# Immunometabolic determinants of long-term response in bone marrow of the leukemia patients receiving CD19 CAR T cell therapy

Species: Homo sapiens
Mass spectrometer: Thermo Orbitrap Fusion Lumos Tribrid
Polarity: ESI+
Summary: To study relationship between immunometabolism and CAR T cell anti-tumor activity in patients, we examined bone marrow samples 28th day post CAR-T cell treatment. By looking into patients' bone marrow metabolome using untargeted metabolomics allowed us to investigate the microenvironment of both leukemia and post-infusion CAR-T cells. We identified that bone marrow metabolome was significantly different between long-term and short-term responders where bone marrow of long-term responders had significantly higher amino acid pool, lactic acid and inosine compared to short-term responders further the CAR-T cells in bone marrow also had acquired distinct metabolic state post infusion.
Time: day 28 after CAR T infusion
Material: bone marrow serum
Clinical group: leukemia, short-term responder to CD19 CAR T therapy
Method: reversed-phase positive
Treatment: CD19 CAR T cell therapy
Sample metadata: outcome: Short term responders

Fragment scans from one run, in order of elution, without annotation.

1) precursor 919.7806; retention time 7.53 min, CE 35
strong (>30%): 919.7785
medium (5-30%): 917.3480 187.1073 178.2865 129.1018
weak (<5%): 917.6331 917.0645 911.6257 904.9162 889.3383 889.1942 888.4818 215.1021 120.0803

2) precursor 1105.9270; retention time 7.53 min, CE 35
strong (>30%): 1105.9240
medium (5-30%): 178.2873 129.1018
weak (<5%): 1103.2581 1102.9220 1102.7511 1098.4218 1088.9169 1088.7490 1088.5842 1088.4186 1088.2512 1088.0834 122.8792

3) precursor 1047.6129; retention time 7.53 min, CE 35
strong (>30%): 292.1035 274.0926 204.0868 186.0763
medium (5-30%): 1047.6162 997.4900 997.3785 275.0958 217.0822 189.0872 161.0922 144.0656 138.0550 126.0550

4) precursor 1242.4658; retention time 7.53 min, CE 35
strong (>30%): 1242.4648 366.1398 204.0865 186.0760 138.0547
medium (5-30%): 1224.5925 1224.4625 1224.3379 1097.5994 658.2577 512.1984 217.0820 168.0652 126.0547

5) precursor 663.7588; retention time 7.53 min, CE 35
strong (>30%): 663.7584
medium (5-30%): 662.2563 662.1561 659.4586 654.0549 653.9541 653.8531 653.7529 653.5514 187.1074 149.6231 149.6128 129.1018 120.0803

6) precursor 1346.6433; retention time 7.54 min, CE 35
strong (>30%): 1346.6415 1305.3459 1305.2018 1305.0570 274.0920
medium (5-30%): 1305.4893 1304.9122 1282.1952 1282.0515 1281.9078 1097.5935 292.1029 204.0865 186.0761

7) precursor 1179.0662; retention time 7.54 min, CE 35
strong (>30%): 1122.0458 1121.9213 292.1028 274.0919 204.0864
medium (5-30%): 1179.0668 1142.3031 1142.1760 1122.2948 1121.7941 1098.5952 1097.5933 186.0760 126.0547

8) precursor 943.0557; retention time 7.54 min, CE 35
strong (>30%): 292.1024 274.0916 204.0861 186.0757
medium (5-30%): 366.1385 275.0950 217.0814 189.0865 178.2905 161.0916 144.0651 138.0545 126.0545

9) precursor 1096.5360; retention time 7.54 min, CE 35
strong (>30%): 1096.5339
medium (5-30%): 1085.7808 1085.6547 1085.5303 1085.4049 1085.2777 1085.1528 1076.2728 838.4390 217.0814 189.0866 161.0916
weak (<5%): 1076.5239 288.1188

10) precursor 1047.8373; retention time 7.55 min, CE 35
strong (>30%): 292.1023 274.0915 204.0860 186.0756 178.2872
medium (5-30%): 1047.8342 997.4857 217.0814 189.0865 161.0915 144.0651 138.0545 126.0545

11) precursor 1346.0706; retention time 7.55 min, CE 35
strong (>30%): 1305.6323 1305.4874 1305.3455 1305.2031 1305.0563 1282.3396 1282.1957 1282.0507 1281.9067 1097.5940 292.1030 274.0920 204.0865 186.0761

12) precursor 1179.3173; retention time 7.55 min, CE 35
strong (>30%): 292.1026 274.0918 204.0862 186.0758 178.2903
medium (5-30%): 1142.1781 1121.9220 1098.5990 1097.5961 275.0949 217.0816 144.0651 138.0546 126.0545

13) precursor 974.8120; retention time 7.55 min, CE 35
strong (>30%): 974.8095
medium (5-30%): 973.0307 965.3600 965.2510 965.1391 965.0262 964.9164 964.8035 964.6944 964.5815 838.4402 217.0814 189.0866 161.0916

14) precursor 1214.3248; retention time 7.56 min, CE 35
strong (>30%): 292.1029 274.0919
medium (5-30%): 1178.9414 1178.8149 1178.6886 1178.5652 1178.4386 1178.3126 1098.5963 1097.5947 204.0864 186.0759 167.0336 126.0547

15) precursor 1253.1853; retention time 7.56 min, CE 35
strong (>30%): 1253.1818
medium (5-30%): 1250.7501 1240.4615 1240.3217 1240.1730 1240.0288 1098.5944 1097.5923 217.0814 189.0865 178.2861
weak (<5%): 1239.8835 161.0917 139.2251

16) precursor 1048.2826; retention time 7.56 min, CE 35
strong (>30%): 274.0918 204.0862 186.0758 178.2892
medium (5-30%): 997.4907 997.3738 292.1025 275.0953 217.0817 189.0866 161.0917 144.0651 138.0546 126.0546

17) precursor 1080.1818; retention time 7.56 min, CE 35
strong (>30%): 292.1025 274.0916
medium (5-30%): 1080.1797 1047.6113 275.0949 217.0815 204.0862 186.0757 167.0335 161.0917 126.0546

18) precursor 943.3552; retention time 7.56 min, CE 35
strong (>30%): 292.1021 274.0915 204.0859 178.2889
medium (5-30%): 366.1387 275.0951 217.0813 189.0865 186.0757 161.0917 138.0544 126.0544

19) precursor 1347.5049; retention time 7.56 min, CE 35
strong (>30%): 1347.5043 1305.6324 1305.4884 1305.3396 1305.1986 1282.3337 1282.1927 1098.5948 1097.5931 292.1023 274.0915 204.0860 186.0756 126.0545

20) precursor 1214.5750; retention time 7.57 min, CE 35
strong (>30%): 1178.6874 292.1024 274.0915
medium (5-30%): 1214.5717 1178.8170 1178.5615 1178.4366 1178.3092 1097.5924 217.0814 204.0860 186.0757 178.2883 126.0545

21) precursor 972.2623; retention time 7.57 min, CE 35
strong (>30%): 292.1028 274.0918
medium (5-30%): 275.0948 217.0815 204.0863 197.0441 189.0867 186.0757 178.2867 167.0335 161.0917 126.0545

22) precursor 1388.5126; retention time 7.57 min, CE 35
strong (>30%): 1388.5168 1347.2196 1347.0742 1346.9312 1346.7853 1346.6407 1346.4966 1097.5940 292.1027 274.0918
medium (5-30%): 1347.3628 204.0863 186.0759 126.0546

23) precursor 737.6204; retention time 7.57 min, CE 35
strong (>30%): 737.6188
medium (5-30%): 735.6193 726.5032 726.3922 178.2894
weak (<5%): 736.0607 735.8412 735.7300 735.5066 735.3943 731.2869 726.7261 726.2832 129.1017

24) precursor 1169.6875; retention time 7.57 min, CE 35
strong (>30%): 1113.1672 1113.0416 1112.9181 1026.5585 292.1026 274.0917 204.0862
medium (5-30%): 1169.6860 1133.3015 1133.1720 1113.2922 1027.5599 186.0757 149.6156

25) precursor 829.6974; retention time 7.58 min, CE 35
strong (>30%): 829.6951
medium (5-30%): 827.6942 817.3157 178.2873 129.1018
weak (<5%): 827.8186 827.5697 827.4446 827.3184 817.1888 817.0662 816.9406 816.8160 816.5673

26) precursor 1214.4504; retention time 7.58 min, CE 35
strong (>30%): 1178.5676 1178.4397 292.1027 274.0918
medium (5-30%): 1178.6935 1178.3137 1178.1863 1097.5951 217.0816 204.0862 186.0758 178.2852 167.0335 126.0545

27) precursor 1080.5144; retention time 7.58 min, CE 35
strong (>30%): 292.1026 274.0918 178.2902
medium (5-30%): 1047.8374 275.0952 217.0814 204.0862 197.0439 186.0759 167.0335 138.0547 126.0545

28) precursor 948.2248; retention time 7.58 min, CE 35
strong (>30%): 948.2224
medium (5-30%): 945.7933 945.5019 941.9279 933.9294 933.6453 129.1017
weak (<5%): 945.9344 943.9290 941.6487 933.7899 314.1342 213.0865 120.0802

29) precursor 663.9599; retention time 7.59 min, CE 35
strong (>30%): 663.9575
medium (5-30%): 654.1539 654.0530 653.8525 178.2885
weak (<5%): 662.2568 662.1573 659.8588 658.1512 653.9545 653.6507 187.1072 129.1017 120.0803

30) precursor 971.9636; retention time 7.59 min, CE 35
strong (>30%): 274.0917
medium (5-30%): 292.1026 275.0956 217.0815 204.0862 197.0441 186.0757 167.0332 161.0915 144.0654 138.0545 126.0545

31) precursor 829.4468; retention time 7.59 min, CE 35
strong (>30%): 829.4447
medium (5-30%): 827.5692 827.4452 827.3154 817.1891 817.0644 816.9382 816.8105 149.6180 149.6077 129.1017
weak (<5%): 827.8170 827.6891 149.6283

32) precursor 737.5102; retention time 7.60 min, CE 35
strong (>30%): 737.5077
medium (5-30%): 735.8397 735.7289 735.6194 735.5059 726.5018 726.3906
weak (<5%): 735.9472 732.8389 726.6123 726.2819 213.0863 129.1017 120.0803

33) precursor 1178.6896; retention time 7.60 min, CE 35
strong (>30%): 1178.6882 1122.1731 1122.0474 292.1024 274.0916 204.0860
medium (5-30%): 1142.4276 1142.3024 1142.1788 1142.0522 1121.9215 1121.7942 1097.5950 186.0757

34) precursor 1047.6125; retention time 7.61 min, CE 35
strong (>30%): 292.1026 274.0917 204.0862 186.0757
medium (5-30%): 1047.6127 1015.2725 997.4863 997.3734 997.1543 366.1391 217.0816 144.0651 138.0545 126.0545

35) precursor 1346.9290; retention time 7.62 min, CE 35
strong (>30%): 1346.9290 1305.3442 1305.1987 1305.0553 1282.0503 1097.5927 274.0914 204.0860
medium (5-30%): 1305.4855 1281.9038 1098.5941 292.1024 186.0756 126.0545

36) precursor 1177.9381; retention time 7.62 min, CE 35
strong (>30%): 292.1024 274.0916 204.0861
medium (5-30%): 1142.1796 1142.0538 1122.0459 1121.9225 1121.7943 1121.6685 1097.5953 217.0814 186.0757 144.0650 126.0545

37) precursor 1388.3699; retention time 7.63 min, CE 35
strong (>30%): 1388.3702 1347.0764 1346.9326 1346.7881 1346.6431 1346.5012 1097.5959 274.0917 204.0862
medium (5-30%): 1347.3644 1347.2203 1346.3511 292.1026 126.0545

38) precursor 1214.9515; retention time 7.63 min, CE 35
strong (>30%): 1214.9512 1178.8163 292.1027 274.0917
medium (5-30%): 1178.9432 1178.6884 1178.5648 1178.4391 1097.5959 275.0952 217.0815 204.0862 186.0757 126.0545

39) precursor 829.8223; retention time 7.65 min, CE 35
strong (>30%): 829.8203
medium (5-30%): 827.4422
weak (<5%): 827.8192 827.6948 827.5692 827.3221 817.3148 817.1893 817.0652 816.9390 816.8179 213.0862 129.1018 120.0803

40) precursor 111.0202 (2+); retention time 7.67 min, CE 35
strong (>30%): 116.9616 88.5029 88.0040 43.0177 42.0337
medium (5-30%): 178.2921 115.9638 113.9632 100.0108 99.5119 97.5081 97.0092 79.4976 55.0540

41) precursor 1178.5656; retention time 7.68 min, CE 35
strong (>30%): 1178.5675 1122.0485 1121.9229 1121.7983 1121.6704 292.1028 274.0918 204.0863 186.0758
medium (5-30%): 1142.4305 1122.2986 1097.5956 138.0546 126.0546

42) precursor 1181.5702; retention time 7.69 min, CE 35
strong (>30%): 1181.5627 1145.2996 292.1024 274.0916 204.0860
medium (5-30%): 1145.4335 1145.0471 1124.9166 1124.6680 1097.5908 186.0757 149.6171 138.0545 126.0546

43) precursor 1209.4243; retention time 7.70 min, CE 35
strong (>30%): 1209.4144 416.2133 274.0915 248.1235 204.0861 186.0757 178.2905
medium (5-30%): 1197.0427 702.3408 292.1023 201.1230 173.1280 147.0760 138.0544

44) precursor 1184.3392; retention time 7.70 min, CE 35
strong (>30%): 1184.3391 416.2137 274.0917
medium (5-30%): 1182.3357 1181.9628 1147.9485 1147.8251 1147.5715 702.3412 248.1235 204.0862 186.0758 147.0759 138.0545

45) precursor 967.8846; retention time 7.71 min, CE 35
strong (>30%): 967.8825 965.7537 965.6259 965.5019 965.3790 702.3403 416.2131 248.1234 213.1592 185.1644 147.0760 136.0753 120.0803
medium (5-30%): 216.0974

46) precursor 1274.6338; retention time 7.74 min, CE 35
strong (>30%): 1274.6382
medium (5-30%): 462.2204 358.1726 230.1138 226.1190 129.1021
weak (<5%): 874.4882 761.4055 575.3049 354.1777 141.6245 141.6089 141.5931 136.0755

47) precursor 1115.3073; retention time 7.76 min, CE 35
strong (>30%): 1115.3064 874.4872 761.4044 462.2196
medium (5-30%): 1097.0519 1096.9255 1096.7992 1096.6755 575.3038 358.1722 230.1136 148.0603 129.1021 120.0806

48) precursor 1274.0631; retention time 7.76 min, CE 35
strong (>30%): 1274.0653
medium (5-30%): 1272.2047 1272.0637 761.4050 575.3046 462.2202 358.1726 230.1138 226.1189 141.6243 141.6086 141.5930 141.5773 129.1021

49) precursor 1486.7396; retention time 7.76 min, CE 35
strong (>30%): 1486.7386
medium (5-30%): 462.2196 358.1724 230.1138 226.1189 165.2101 165.1916 165.1731 129.1021
weak (<5%): 761.4033 575.3038 469.2044 354.1775 165.2285

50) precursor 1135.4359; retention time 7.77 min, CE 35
strong (>30%): 1135.4312 178.2914
medium (5-30%): 1133.5721 1133.3058 1117.3068 1117.1781 1116.9271 874.4850 575.3022 358.1710 230.1130 148.0599 129.1017 120.0803

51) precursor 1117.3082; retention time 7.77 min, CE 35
strong (>30%): 1086.2207 1013.2773 740.3356 668.1367 562.4819 244.8345 242.9909 154.9891 129.1017 103.9971 99.9037 99.9001 84.9684

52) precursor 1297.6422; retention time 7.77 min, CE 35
strong (>30%): 1297.6412
medium (5-30%): 1295.3572 1295.2103 1295.0665 1294.9208 1294.7810 761.4028 462.2190 358.1715 230.1133 129.1018
weak (<5%): 1295.4957 1294.6318 144.1808

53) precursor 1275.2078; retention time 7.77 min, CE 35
strong (>30%): 1275.2064
medium (5-30%): 1253.7681 874.4827 761.4008 462.2183 358.1711 230.1130 226.1180 178.2858 141.6403 141.6244 141.6084 136.0751 129.1017

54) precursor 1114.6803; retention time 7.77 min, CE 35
strong (>30%): 1097.1782 1097.0468 1096.9242 875.4880 874.4857 761.4023 575.3024 462.2184 358.1709 230.1132 226.1177 148.0599 129.1017 120.0802

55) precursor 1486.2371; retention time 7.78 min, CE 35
strong (>30%): 1486.2373
medium (5-30%): 761.4059 729.2891 575.3044 469.2043 462.2199 358.1724 354.1772 230.1136 226.1187 165.1914 165.1728 165.1543 129.1019

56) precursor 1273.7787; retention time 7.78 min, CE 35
strong (>30%): 358.1711 230.1132 178.2914 129.1017
medium (5-30%): 1254.1992 1253.9106 1227.6100 575.3013 462.2187 226.1180 178.2816 141.6720 141.6561 141.6403

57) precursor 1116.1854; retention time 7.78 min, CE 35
strong (>30%): 1113.5579 1113.3026 1111.2469 1097.2976 1097.1730 1097.0443 875.4882 874.4865 761.4048 462.2185 178.2916 148.0601 129.1017 120.0803

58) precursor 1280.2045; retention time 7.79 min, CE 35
strong (>30%): 1280.2030
medium (5-30%): 1277.9149 1277.7710 1277.6276 1277.3358 1265.8915 358.1709 230.1133 226.1182 178.2890 129.1017
weak (<5%): 1278.2045 1278.0596 1274.4749

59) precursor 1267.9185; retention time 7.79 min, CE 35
strong (>30%): 1267.9122 1260.6132 366.1384 274.0915 204.0862 149.6299 149.6200 149.6096 149.5996 138.0545
medium (5-30%): 1227.1997 762.3881 657.2344 126.0545

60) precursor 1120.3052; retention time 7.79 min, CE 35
strong (>30%): 1120.3029 178.2884
medium (5-30%): 1118.4266 1118.0492 1115.8549 1102.5430 1049.2628 874.4847 761.4027 462.2185 358.1716 230.1129 148.0598 129.1019

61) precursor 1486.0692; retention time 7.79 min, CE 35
strong (>30%): 1486.0604 462.2191 358.1714 230.1131 226.1182 178.2910 165.1724 129.1017
medium (5-30%): 874.4834 575.3018 469.2036 354.1767 165.1910 165.1539

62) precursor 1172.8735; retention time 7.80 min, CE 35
strong (>30%): 1172.8687 245.0767 217.0817
medium (5-30%): 1152.1459 1152.0070 1151.8616 1151.7183 874.4835 761.4021 575.3022 462.2189 376.1167 148.0603 129.1020

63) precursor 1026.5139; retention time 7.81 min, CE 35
strong (>30%): 1026.5138 874.4868 761.4035 462.2193 245.0767 217.0817 148.0603
medium (5-30%): 1008.1336 1008.0082 875.4896 575.3035 376.1169 129.1020 120.0805

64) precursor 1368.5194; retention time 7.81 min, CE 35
strong (>30%): 1368.5165
medium (5-30%): 1326.6545 1303.9337 1303.7893 1303.6432 1303.5002 1303.3579 1303.2106 1274.6334 1274.4884 274.0914 245.0763 178.2911 129.1018

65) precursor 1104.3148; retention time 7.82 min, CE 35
strong (>30%): 1104.3125 416.2143
medium (5-30%): 1102.5621 1102.3120 1102.1871 1102.0616 1101.9381 1101.8092 702.3413 398.2036 248.1243 147.0765 136.0757 120.0808

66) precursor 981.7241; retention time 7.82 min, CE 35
strong (>30%): 981.7244 416.2138
medium (5-30%): 980.1694 980.0598 979.9457 979.8357 979.7233 979.6130 979.5003 702.3419 248.1237 147.0760 136.0753 120.0803

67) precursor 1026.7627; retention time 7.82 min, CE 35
strong (>30%): 1026.7620 1008.1320 874.4851 761.4005 575.3027 462.2186 376.1159 245.0764 217.0814 178.2911 148.0600
medium (5-30%): 762.4067 129.1017 120.0803

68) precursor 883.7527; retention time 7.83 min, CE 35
strong (>30%): 883.7529 882.0562 881.9527 881.8541 881.7516 881.6517 416.2141 120.0804
medium (5-30%): 882.1566 880.1526 702.3417 248.1237 147.0760 136.0753

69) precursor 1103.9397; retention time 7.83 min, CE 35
strong (>30%): 1103.9364 1102.3083 1102.1857 1102.0599 1101.9365 416.2130 248.1233 178.2864
medium (5-30%): 702.3416 417.2166 398.2029 147.0759 136.0751 120.0803

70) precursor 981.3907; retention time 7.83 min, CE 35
strong (>30%): 981.3882 979.8361 979.7231 979.6103 702.3409 416.2134 248.1235 178.2925 147.0759 136.0751 120.0803
medium (5-30%): 979.4973 979.3835 977.8314

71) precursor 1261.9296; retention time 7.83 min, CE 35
strong (>30%): 1261.9308
medium (5-30%): 1259.7865 1259.6404 1259.4983 1259.3518 416.2138 248.1237
weak (<5%): 417.2166 398.2030 270.1444 147.0760 140.2286 140.1968 129.1018

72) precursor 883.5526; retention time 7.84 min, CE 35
strong (>30%): 883.5561 881.9518 881.8530 881.7523 881.6497 416.2134
medium (5-30%): 882.0467 876.4581 702.3397 248.1234 178.2887 147.0760 136.0752 120.0803

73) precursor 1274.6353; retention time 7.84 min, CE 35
strong (>30%): 1274.6343
medium (5-30%): 1272.2023 230.1130 178.2911 129.1018
weak (<5%): 1266.2054 874.4847 761.4034 575.3030 462.2188 358.1714 226.1184 141.6244 141.6085

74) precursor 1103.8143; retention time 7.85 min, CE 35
strong (>30%): 1103.8083 1102.1860 1098.9740 1090.7946 416.2130 248.1233 178.2859 147.0760 120.0803
medium (5-30%): 1101.8085 1098.5415 1082.2507 702.3384 136.0752

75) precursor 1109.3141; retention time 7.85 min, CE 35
strong (>30%): 1109.3134 416.2136
medium (5-30%): 1107.3123 1107.1892 1106.9395 1106.6816 702.3411 440.2135 398.2029 248.1235 147.0759 136.0752 129.1017 120.0803

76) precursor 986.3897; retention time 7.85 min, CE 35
strong (>30%): 986.3867 984.3932 984.2790 984.1651 984.0513 416.2133 136.0752 120.0803
medium (5-30%): 984.5020 982.0576 702.3416 417.2168 248.1234 147.0761

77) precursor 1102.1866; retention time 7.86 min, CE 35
strong (>30%): 1102.1841 416.2139
medium (5-30%): 1100.3101 1100.1829 1100.0574 1099.9326 1099.8065 1099.6827 702.3408 440.2137 248.1241 147.0763 136.0755 120.0806

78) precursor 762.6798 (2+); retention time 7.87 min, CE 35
strong (>30%): 178.2920 136.0751 129.1017 120.0803 110.0708
medium (5-30%): 830.8077 827.1882 795.5596 787.2623 785.8960 783.6463 240.0974 102.0545 101.0705

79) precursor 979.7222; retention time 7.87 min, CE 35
strong (>30%): 979.7211 978.0554 977.9444 977.8321 977.7208 977.6082 416.2137 248.1237 147.0760 136.0752 120.0803
medium (5-30%): 978.1670 702.3412 178.2884

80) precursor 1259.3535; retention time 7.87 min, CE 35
strong (>30%): 1259.3511
medium (5-30%): 440.2131 416.2134 248.1235
weak (<5%): 1257.2076 417.2163 398.2027 270.1443 139.9583 139.9424 139.9266 136.0752 129.1018 120.0803

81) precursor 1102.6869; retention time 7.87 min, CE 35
strong (>30%): 1102.6875 1100.1862 1100.0602 1099.9359 1099.8083 416.2137 248.1236 147.0760 136.0752 120.0803
medium (5-30%): 1100.3087 702.3420 440.2137 398.2029

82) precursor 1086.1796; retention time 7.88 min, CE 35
strong (>30%): 1086.1809 288.1553
medium (5-30%): 1084.4364 1084.3070 1084.1799 1084.0553 1083.9296 1083.8044 1083.6796 440.2138 178.2904 169.0967 136.0752 120.0803

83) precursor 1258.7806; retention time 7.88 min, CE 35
strong (>30%): 440.2132 416.2138 248.1236
medium (5-30%): 417.2167 398.2030 270.1442 178.2849 147.0760 139.9583 139.9425 139.9267 136.0752 129.1018 120.0803

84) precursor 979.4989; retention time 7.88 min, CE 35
strong (>30%): 979.4976 977.9426 977.8315 977.7194 977.6099 702.3414 416.2137 248.1235 178.2859 147.0760 136.0752 120.0803
medium (5-30%): 440.2135 398.2029

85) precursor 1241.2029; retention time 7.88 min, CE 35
strong (>30%): 1241.2052
medium (5-30%): 288.1554
weak (<5%): 1238.9199 440.2139 270.1444 178.2910 169.0967 141.1019 137.9258 137.9099 137.8940 136.0753 129.1018 120.0803

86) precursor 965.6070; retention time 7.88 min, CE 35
strong (>30%): 965.6057 963.8259 963.7102 963.5994 963.3828 963.2704 288.1554 136.0753 120.0804
medium (5-30%): 964.0530 963.4966 952.3783 440.2138 169.0968

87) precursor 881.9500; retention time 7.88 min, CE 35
strong (>30%): 881.9487 880.3497 880.2477 880.1476 880.0463 879.9460 416.2132 120.0803
medium (5-30%): 879.8484 878.3484 702.3401 248.1235 147.0759 136.0752

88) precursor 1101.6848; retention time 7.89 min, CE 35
strong (>30%): 1100.0585 1099.9349 1099.8033 702.3408 416.2131 248.1237 178.2929 147.0759 120.0803
medium (5-30%): 1101.6782 1099.5610 1099.4275 178.2829 136.0752

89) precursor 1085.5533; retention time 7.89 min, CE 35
strong (>30%): 1083.9271 1083.8032 288.1553 120.0804
medium (5-30%): 1071.4227 440.2136 270.1446 178.2919 169.0966 136.0752 129.1017

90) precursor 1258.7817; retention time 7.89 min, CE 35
strong (>30%): 1258.7764 416.2132 248.1234 178.2900
medium (5-30%): 440.2133 398.2028 270.1444 147.0760 139.9423 139.9265 139.9106 136.0753 129.1018 120.0803

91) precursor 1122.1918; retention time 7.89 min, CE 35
strong (>30%): 1122.1901 1120.4402 416.2133
medium (5-30%): 1120.3138 1120.1847 1120.0652 1119.9363 1117.9415 248.1235 149.6211 149.6107 147.0759 136.0753 120.0803
